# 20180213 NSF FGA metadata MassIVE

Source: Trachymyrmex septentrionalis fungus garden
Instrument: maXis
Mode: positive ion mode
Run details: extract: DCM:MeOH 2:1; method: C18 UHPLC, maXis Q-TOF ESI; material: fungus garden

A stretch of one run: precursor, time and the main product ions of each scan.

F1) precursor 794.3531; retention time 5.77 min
MAJOR, above 25% of base peak: [734.341,794.355]
MODERATE, 5-25%: [104.106,117.091,131.071,209.144,219.063,235.172,292.204,352.218,361.230,496.960,554.275,674.312,711.921,729.898,735.337,736.342]

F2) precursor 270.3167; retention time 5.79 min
MAJOR, above 25% of base peak: [158.193,270.319]
MODERATE, 5-25%: [169.984,182.039,217.077]
MINOR, below 5%: [156.185,159.192,254.210]

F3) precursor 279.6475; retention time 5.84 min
MAJOR, above 25% of base peak: [112.990,184.070,240.104]
MODERATE, 5-25%: [95.041,125.008,136.925,149.025,151.026,154.940,162.948,170.064,174.941,180.966,192.949,210.967,225.118,228.951,244.041]

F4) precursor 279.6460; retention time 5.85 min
MAJOR, above 25% of base peak: [95.083,184.070]
MODERATE, 5-25%: [104.105,105.108,112.992,121.100,124.994,131.086,158.038,162.923,184.043,190.965,192.955,198.966,210.960,226.007,240.029,240.099]

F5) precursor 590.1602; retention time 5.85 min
MAJOR, above 25% of base peak: [243.130,280.149,337.201]
MODERATE, 5-25%: [112.988,138.091,147.115,160.069,181.085,224.085,228.979,240.028,244.034,296.061,314.029,319.188,320.226,398.247,502.274]

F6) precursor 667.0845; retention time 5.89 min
MAJOR, above 25% of base peak: [622.028]
MODERATE, 5-25%: [540.005,623.038]
MINOR, below 5%: [109.065,413.967,415.979,477.998,621.914,622.187,622.917,624.053]

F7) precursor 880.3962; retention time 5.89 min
MAJOR, above 25% of base peak: [820.348,821.372,880.399]
MODERATE, 5-25%: [192.098,195.117,260.159,318.215,324.277,379.248,407.084,425.251,437.205,444.249,454.241,499.475,526.302,575.494,760.356]

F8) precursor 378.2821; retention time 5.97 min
MAJOR, above 25% of base peak: [135.082]
MODERATE, 5-25%: [130.998,135.061,136.081,150.064,184.135,185.137,191.071,197.007,253.173,271.048,307.168,307.981,315.273,328.162,337.162,351.188,376.333]

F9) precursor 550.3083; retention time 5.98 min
MAJOR, above 25% of base peak: [116.068,337.281]
MODERATE, 5-25%: [97.067,116.089,117.021,117.072,121.070,121.092,134.076,147.118,153.131,175.153,177.158,210.921,277.156,338.271,456.183,529.479]

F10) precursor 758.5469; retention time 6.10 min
MAJOR, above 25% of base peak: [184.070]
MODERATE, 5-25%: [125.000,163.075,164.923,307.180,367.139,422.212,426.181,434.899,517.022,575.406,576.498,579.042,639.049,645.025,697.387,739.921,753.372]

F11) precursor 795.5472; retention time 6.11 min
MAJOR, above 25% of base peak: [795.536]
MODERATE, 5-25%: [121.102,279.225,309.239,343.115,477.942,542.272,576.120,578.329,597.838,602.023,612.579,629.100,661.935,697.339,711.920,734.408,791.366]

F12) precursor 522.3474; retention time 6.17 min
MAJOR, above 25% of base peak: [184.073]
MODERATE, 5-25%: [104.104,124.999]
MINOR, below 5%: [120.078,156.987,163.016,185.078,315.001,398.113,504.324]

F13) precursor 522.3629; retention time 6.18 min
MAJOR, above 25% of base peak: [184.073]
MODERATE, 5-25%: [104.107,124.996,184.034,185.078,339.285]
MINOR, below 5%: [105.103,121.099,340.304,504.339]

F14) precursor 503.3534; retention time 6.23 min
MAJOR, above 25% of base peak: [111.019,121.097,128.008,154.963,174.132,239.092,267.094,278.113,302.855,339.184,353.186,387.060,392.183,406.244,452.121,461.176,485.089,495.404]

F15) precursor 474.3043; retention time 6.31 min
MAJOR, above 25% of base peak: [111.043,129.054,211.130,229.144]
MODERATE, 5-25%: [101.057,127.078,130.056,147.062,147.118,175.112,193.120,213.133,221.081,230.145,321.171,339.179,439.264,457.287]

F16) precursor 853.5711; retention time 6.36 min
MAJOR, above 25% of base peak: [193.010,233.080,321.863,323.011,389.170,398.164,453.192,479.233,479.268,500.308,525.375,576.511,594.546,620.952,669.477,791.982,811.054,816.278]

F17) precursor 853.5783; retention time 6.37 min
MAJOR, above 25% of base peak: [853.569]
MODERATE, 5-25%: [117.099,185.093,257.142,271.094,283.020,351.174,367.125,407.172,503.599,529.779,550.274,568.373,645.308,669.359,724.343,737.454,826.454]

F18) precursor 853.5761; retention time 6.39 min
MAJOR, above 25% of base peak: [853.587]
MODERATE, 5-25%: [176.875,215.096,233.183,313.172,314.037,317.085,325.185,351.113,387.136,401.158,407.312,430.916,499.293,565.156,575.508,772.956,818.483]

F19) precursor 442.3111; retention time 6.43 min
MAJOR, above 25% of base peak: [158.080,186.071]
MODERATE, 5-25%: [96.083,97.031,130.088,142.085,144.060,168.065,187.075,188.081,188.099,202.073,324.294,341.235,406.267,414.309,424.299,425.311]

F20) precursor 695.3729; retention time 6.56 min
MAJOR, above 25% of base peak: [695.372]
MINOR, below 5%: [105.060,218.118,276.022,289.149,351.082,353.219,356.671,357.160,368.208,396.945,399.206,437.216,561.514,622.026,674.402,693.477,693.612]

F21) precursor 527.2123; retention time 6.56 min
MAJOR, above 25% of base peak: [104.092,527.209]
MODERATE, 5-25%: [159.110,166.040,200.909,236.841,251.052,270.093,272.129,312.110,318.776,353.172,353.200,357.175,403.139,408.280,409.186,446.104]

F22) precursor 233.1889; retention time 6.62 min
MAJOR, above 25% of base peak: [133.064,177.134,201.138,202.135,217.120,217.165,218.174]
MODERATE, 5-25%: [105.077,119.111,147.102,147.130,159.132,160.109,161.105,162.099,169.100,187.101,217.217]

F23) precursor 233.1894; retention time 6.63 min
MAJOR, above 25% of base peak: [217.160,233.192]
MODERATE, 5-25%: [119.066,131.081,133.066,147.074,160.123,161.094,162.135,179.075,186.095,189.183,201.102,201.139,202.134,203.145,217.116,218.163]

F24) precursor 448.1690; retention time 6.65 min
MAJOR, above 25% of base peak: [173.128,174.133,185.129,404.186]
MODERATE, 5-25%: [97.096,115.046,131.085,145.084,159.093,175.092,191.137,211.142,213.120,214.167,227.086,300.041,327.229,445.290]

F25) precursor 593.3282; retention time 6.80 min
MAJOR, above 25% of base peak: [107.085,158.971,247.080,299.056,309.852,317.139,337.201,347.119,402.144,441.110,447.213,462.129,479.267,493.237,504.154,534.288,548.854,571.117]

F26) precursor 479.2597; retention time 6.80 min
MAJOR, above 25% of base peak: [156.053,157.056,318.161]
MODERATE, 5-25%: [167.025,174.062,183.080,184.089,206.037,226.039,228.900,261.057,273.054,281.944,317.146,319.172,350.150,366.143,367.150]

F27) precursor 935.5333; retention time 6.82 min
MAJOR, above 25% of base peak: [479.263,480.271]
MODERATE, 5-25%: [318.162,319.166,350.159,367.139,481.259]
MINOR, below 5%: [156.052,159.098,190.056,210.048,234.129,317.158,320.161,409.336,480.184,575.508,587.508]

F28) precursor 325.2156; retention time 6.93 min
MAJOR, above 25% of base peak: [153.002,165.158,173.128,175.140,176.147,186.205,187.235,203.147,256.833,317.145]
MODERATE, 5-25%: [184.222]

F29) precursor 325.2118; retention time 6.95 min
MAJOR, above 25% of base peak: [131.087,137.015,160.799,167.979,185.205,186.223,229.956,256.116,266.274,282.160]
MODERATE, 5-25%: [159.115,233.030]

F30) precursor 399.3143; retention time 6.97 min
MAJOR, above 25% of base peak: [98.916,115.965,117.958,133.924,198.947,210.961,241.229,274.095,283.252,309.136,313.171,316.938,319.225,337.184,341.171,342.171,359.187,360.177]

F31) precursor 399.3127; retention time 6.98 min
MAJOR, above 25% of base peak: [95.082,97.048,115.957,177.047,227.929,308.998,312.133,318.151,319.187,337.196,338.201,341.173,357.147,359.139,359.184,375.143,378.201,397.341]

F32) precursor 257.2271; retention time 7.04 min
MAJOR, above 25% of base peak: [133.107]
MODERATE, 5-25%: [105.040,105.064,105.073,111.122,117.064,119.077,119.087,131.082,134.096,135.121,147.129,148.123,149.111]
MINOR, below 5%: [111.105,187.153,225.090]

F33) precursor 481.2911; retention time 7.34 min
MAJOR, above 25% of base peak: [355.224,481.287]
MODERATE, 5-25%: [131.086,215.050,225.047,259.940,351.893,356.222,390.152,396.273]
MINOR, below 5%: [267.989,281.066,340.802,357.227,420.303,426.826,479.226]

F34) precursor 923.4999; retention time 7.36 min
MAJOR, above 25% of base peak: [214.074,250.999,381.470,435.248,465.331,481.198,481.292,483.303,493.283,497.231,527.307,577.160,602.718,622.044,623.510,644.008,799.306,807.536]

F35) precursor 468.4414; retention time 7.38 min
MAJOR, above 25% of base peak: [311.290,368.352,468.445]
MODERATE, 5-25%: [124.076,149.129,169.109,217.043,239.143,264.184,283.255,305.876,312.275,312.305,328.283,368.299,369.346,410.233,466.261]

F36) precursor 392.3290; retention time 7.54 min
MAJOR, above 25% of base peak: [129.082,149.021,154.981,157.110,160.116,172.113,173.117,174.117,197.130,199.142,200.115,212.140,223.145,233.035,252.159,267.134,267.194,277.048]

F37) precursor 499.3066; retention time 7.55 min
MAJOR, above 25% of base peak: [111.043,133.100,137.130,147.919,166.081,179.107,181.114,184.074,199.057,199.957,236.121,237.125,299.191,311.253,325.248,331.957,397.248,497.291]

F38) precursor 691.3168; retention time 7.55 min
MAJOR, above 25% of base peak: [691.313]
MODERATE, 5-25%: [109.100,111.115,155.008,165.162,254.825,263.169,306.263,311.117,377.146,413.305,419.187,516.303,549.375,575.498,607.431,682.635,687.440]

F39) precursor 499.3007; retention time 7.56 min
MAJOR, above 25% of base peak: [150.126,165.086,166.091,167.995,181.119,190.131,207.102,209.128,231.178,236.131,237.135,275.201,305.113,325.224,331.969,384.239,385.810,497.323]

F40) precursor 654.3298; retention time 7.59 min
MAJOR, above 25% of base peak: [393.083,525.188,581.255,637.327]
MODERATE, 5-25%: [147.116,337.022,469.122,526.186,581.109,582.261,583.268,638.325,639.326]
MINOR, below 5%: [239.045,394.090,525.052,637.163,637.217]

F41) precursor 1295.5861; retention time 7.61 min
MAJOR, above 25% of base peak: [659.284,660.284]
MODERATE, 5-25%: [637.301,638.302,977.425,977.912,1295.573]
MINOR, below 5%: [639.313,654.326,661.285,978.420]

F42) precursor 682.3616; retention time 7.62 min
MAJOR, above 25% of base peak: [393.087,525.190,526.174,581.245,582.250,583.240,637.309,638.291,643.292,644.315]
MODERATE, 5-25%: [318.168,394.087,527.200,561.240,581.198,638.174,639.311,643.198]

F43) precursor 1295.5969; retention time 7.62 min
MAJOR, above 25% of base peak: [659.302,660.301]
MODERATE, 5-25%: [140.075,184.027,184.069,194.135,403.176,449.275,565.762,622.032,622.388,637.323,657.852,659.233,661.286,661.319,799.542,864.583]

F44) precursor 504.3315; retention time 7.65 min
MAJOR, above 25% of base peak: [236.125,332.192,444.316,504.329]
MODERATE, 5-25%: [162.115,184.079,190.124,191.106,208.098,221.009,254.139,258.094,388.254,392.208,419.327,444.283,448.281,502.338]

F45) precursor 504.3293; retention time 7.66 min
MAJOR, above 25% of base peak: [190.135,216.114,236.094,236.141,254.153,444.328,445.327]
MODERATE, 5-25%: [107.090,121.069,180.149,188.062,233.159,237.161,303.172,332.195,345.857,360.253,445.219]

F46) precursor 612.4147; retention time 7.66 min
MAJOR, above 25% of base peak: [612.412]
MODERATE, 5-25%: [109.103,200.091,245.139,251.180,288.105,333.279,372.168,382.464,400.255,429.254,447.293,504.348,563.369,609.338,610.353]
MINOR, below 5%: [215.167,293.949]

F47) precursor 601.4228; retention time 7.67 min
MAJOR, above 25% of base peak: [117.090,186.123,233.174,389.256,390.251,409.266,429.273,447.291,448.304,488.332,505.338,543.376,563.369,564.372]
MODERATE, 5-25%: [369.302,507.340,543.207,544.387]

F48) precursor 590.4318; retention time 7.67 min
MAJOR, above 25% of base peak: [101.060,107.935,117.106,175.132,176.142,233.176,234.184,260.130,262.145,280.159,323.102,329.998,367.271,418.212,433.026,470.326,472.163,528.329]

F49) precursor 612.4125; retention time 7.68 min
MAJOR, above 25% of base peak: [612.415]
MODERATE, 5-25%: [447.280,505.334,564.375]
MINOR, below 5%: [108.083,118.090,220.100,224.059,294.217,302.718,355.202,361.207,389.242,390.250,444.331,531.258,609.387,610.358]

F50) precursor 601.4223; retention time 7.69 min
MAJOR, above 25% of base peak: [117.054,175.129,233.177,239.098,331.207,333.827,371.235,389.250,390.258,409.264,447.291,447.340,461.281,505.338,543.392,558.018,563.372,599.512]

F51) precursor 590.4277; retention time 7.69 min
MAJOR, above 25% of base peak: [101.096,115.075,117.090,118.094,175.135,218.089,233.145,233.178,244.137,264.158,268.150,331.255,377.319,427.298,530.357,531.340,587.423]
MODERATE, 5-25%: [210.083]

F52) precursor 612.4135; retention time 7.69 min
MAJOR, above 25% of base peak: [612.419]
MINOR, below 5%: [117.091,138.985,140.054,175.100,175.133,177.117,233.176,244.171,294.184,321.103,389.256,406.233,409.921,448.292,561.346,562.367,568.423]

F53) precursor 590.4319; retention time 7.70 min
MAJOR, above 25% of base peak: [115.071,117.089,157.126,159.136,165.158,175.135,233.178,242.114,244.134,305.177,389.282,472.272,530.348,587.409,587.480,588.354,588.410,588.573]

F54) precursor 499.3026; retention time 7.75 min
MAJOR, above 25% of base peak: [499.300]
MODERATE, 5-25%: [190.111,234.111,335.214,473.094]
MINOR, below 5%: [156.023,161.097,165.089,219.120,235.093,247.075,254.201,279.165,285.795,293.175,299.206,460.808,497.322]

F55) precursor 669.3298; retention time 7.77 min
MAJOR, above 25% of base peak: [181.022,313.120,369.182,557.202,613.272,622.026,669.329]
MODERATE, 5-25%: [137.010,161.138,227.063,232.919,245.095,283.250,297.120,332.291,337.174,421.251,614.275]

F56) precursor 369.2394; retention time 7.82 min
MAJOR, above 25% of base peak: [260.018,316.082]
MODERATE, 5-25%: [121.065,121.098,149.093,167.995]
MINOR, below 5%: [119.084,135.077,135.116,150.099,161.131,165.976,166.986,168.086,317.211]

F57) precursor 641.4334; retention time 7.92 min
MAJOR, above 25% of base peak: [641.436]
MODERATE, 5-25%: [139.080,175.134,187.115,215.143,311.314,313.152,355.163,447.301,621.432,639.349]
MINOR, below 5%: [117.091,253.196,334.308,389.183,391.264,475.342,623.420]

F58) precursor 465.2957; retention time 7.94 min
MAJOR, above 25% of base peak: [232.134,250.142,357.241,465.298]
MODERATE, 5-25%: [131.086,163.111,190.140,191.111,215.970,217.110,219.099,222.110,251.144,278.134,296.142,297.153,357.198,358.249]

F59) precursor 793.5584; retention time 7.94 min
MAJOR, above 25% of base peak: [184.073,782.574]
MODERATE, 5-25%: [146.978,599.508,621.480,622.477,745.473,746.490,783.584,784.563,791.454]
MINOR, below 5%: [147.984,184.046,186.079,576.489,577.510,780.558,790.534]

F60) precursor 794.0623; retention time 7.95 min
MAJOR, above 25% of base peak: [184.071]
MODERATE, 5-25%: [185.076,599.509,621.482,745.477,782.570,783.572,784.562]
MINOR, below 5%: [95.085,146.979,222.012,275.236,337.272,605.539,622.499,746.468,780.539,781.547]

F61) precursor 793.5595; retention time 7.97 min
MAJOR, above 25% of base peak: [184.072]
MODERATE, 5-25%: [146.979,222.016,599.482,621.492,622.482,745.479,746.490,782.573]
MINOR, below 5%: [157.117,184.035,185.081,577.491,577.526,605.561,607.535,735.536,783.604]

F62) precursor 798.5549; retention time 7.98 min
MAJOR, above 25% of base peak: [184.071,599.498]
MODERATE, 5-25%: [146.983,185.072,264.234,364.283,600.502,780.565]
MINOR, below 5%: [109.095,112.012,177.170,186.075,260.128,502.319,601.517,621.480,781.570,795.450]

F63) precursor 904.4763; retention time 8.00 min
MAJOR, above 25% of base peak: [305.980,904.485]
MODERATE, 5-25%: [104.110,130.128,211.069,306.978,410.765,502.331,684.246,804.544]
MINOR, below 5%: [216.100,260.923,271.030,365.101,420.330,575.495,658.320,902.458]

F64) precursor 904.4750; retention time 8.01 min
MAJOR, above 25% of base peak: [305.978,904.482]
MODERATE, 5-25%: [104.105,289.989,303.986,306.975,307.001,307.979,599.516,601.521,804.575]
MINOR, below 5%: [153.050,161.138,259.208,301.216,431.120,620.490,621.482]

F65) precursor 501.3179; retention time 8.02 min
MAJOR, above 25% of base peak: [501.317]
MODERATE, 5-25%: [339.229,340.236]
MINOR, below 5%: [138.095,151.074,165.097,175.078,197.089,260.248,267.149,333.281,486.836,498.553]

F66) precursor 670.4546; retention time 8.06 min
MAJOR, above 25% of base peak: [670.456]
MODERATE, 5-25%: [115.077,117.090,447.298,505.334,575.515,622.031,623.027]
MINOR, below 5%: [115.053,157.096,157.116,371.228,389.245,440.168,447.343,573.489,622.422,622.919]

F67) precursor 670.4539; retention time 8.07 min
MAJOR, above 25% of base peak: [670.453]
MODERATE, 5-25%: [117.091,157.114,505.341,563.374,575.503,621.423,622.029]
MINOR, below 5%: [95.086,105.067,389.271,419.359,454.323,457.296,498.365,507.355,562.318,668.468]

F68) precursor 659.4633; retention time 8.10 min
MAJOR, above 25% of base peak: [117.090,175.133,233.174,313.198,389.247,447.296,505.330,563.377]
MODERATE, 5-25%: [157.118,186.122,193.138,215.163,331.202,390.251,503.299,546.359,564.374,659.460]

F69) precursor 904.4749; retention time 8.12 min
MAJOR, above 25% of base peak: [305.980,904.472]
MODERATE, 5-25%: [136.082,164.016,177.164,289.985,303.975,306.979,307.063,479.296,600.516,620.472,624.226,663.451,678.455,810.398,902.511]
MINOR, below 5%: [105.110]

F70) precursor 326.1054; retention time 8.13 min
MAJOR, above 25% of base peak: [165.974,166.987,199.965,242.251]
MODERATE, 5-25%: [102.085,161.130,167.972,172.073,200.966,251.903,284.293,323.273,324.324]
MINOR, below 5%: [243.247,244.027]

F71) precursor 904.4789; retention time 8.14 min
MAJOR, above 25% of base peak: [305.980,306.982,904.480]
MODERATE, 5-25%: [246.909,288.981,289.991,303.992,599.497,848.446]
MINOR, below 5%: [104.107,104.123,286.992,381.156,464.239,620.486,621.496,685.232,803.588]

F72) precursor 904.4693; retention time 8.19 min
MAJOR, above 25% of base peak: [305.979]
MODERATE, 5-25%: [104.106,306.979,307.977,623.486,626.242,904.462]
MINOR, below 5%: [164.011,265.991,267.999,299.269,347.011,373.226,385.163,538.272,600.494,704.409,761.452]

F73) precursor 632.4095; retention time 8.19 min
MAJOR, above 25% of base peak: [293.176,632.409]
MODERATE, 5-25%: [211.101,223.088,227.096,248.099,266.145,280.158,294.178,308.120,458.275,460.275,520.278,521.222,570.387,572.403,574.413,630.409]

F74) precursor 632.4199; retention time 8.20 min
MAJOR, above 25% of base peak: [293.170,572.387,632.420]
MODERATE, 5-25%: [207.143,211.092,244.134,280.151,281.160,290.142,308.150,309.155,323.145,364.214,460.222,460.270,516.339,518.283,572.319]
